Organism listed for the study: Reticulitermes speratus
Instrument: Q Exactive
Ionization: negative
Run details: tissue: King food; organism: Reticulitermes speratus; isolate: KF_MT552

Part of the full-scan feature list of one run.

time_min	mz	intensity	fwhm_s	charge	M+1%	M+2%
6.98	347.135	9.5e3	14	-	-	-
6.98	306.927	9.3e3	26	-	-	-
7.01	486.790	2.3e4	241	-	-	-
7.01	272.959	1.6e4	39	-	-	-
7.01	379.250	1.6e4	14	-	-	-
7.01	245.947	1.5e4	73	-	-	-
7.01	275.036	1.3e4	71	-	-	-
7.01	224.965	1.1e4	59	-	-	-
7.05	441.810	1.5e4	22	-	-	-
7.05	457.836	1.4e4	36	-	-	-
7.05	367.908	1.3e4	26	-	-	-
7.05	329.857	1.0e4	29	-	-	-
7.08	285.207	4.1e4	10	-	-	-
7.08	299.882	1.8e4	56	-	-	-
7.08	278.987	1.5e4	61	-	-	-
7.08	297.901	1.4e4	71	-	-	-
7.08	378.982	1.4e4	20	-	-	-
7.08	317.161	1.4e4	29	-	-	-
7.11	243.087	8.9e3	19	-	-	-
7.15	260.916	1.8e4	92	-	-	-
7.15	381.878	1.2e4	26	-	-	-
7.15	271.119	1.1e4	26	-	-	-
7.18	382.875	1.9e4	133	-	-	-
7.18	352.838	1.3e4	24	-	-	-
7.18	395.865	1.3e4	22	-	-	-
7.18	468.834	1.3e4	16	-	-	-
7.18	385.127	1.1e4	24	-	-	-
7.18	480.171	9.6e3	32	-	-	-
7.22	241.892	1.5e4	40	-	-	-
7.24	254.976	1.9e4	44	-	-	-
7.24	313.165	1.6e4	34	-	-	-
7.24	389.182	1.4e4	30	-	-	-
7.24	419.985	1.3e4	22	-	-	-
7.24	291.865	1.0e4	32	-	-	-
7.24	397.869	1.0e4	22	-	-	-
7.24	231.006	9.6e3	28	-	-	-
7.27	317.848	1.8e4	93	-	-	-
7.27	298.157	1.4e4	20	-	-	-
7.27	373.152	8.9e3	18	-	-	-
7.30	378.779	5.7e4	14	-	-	-
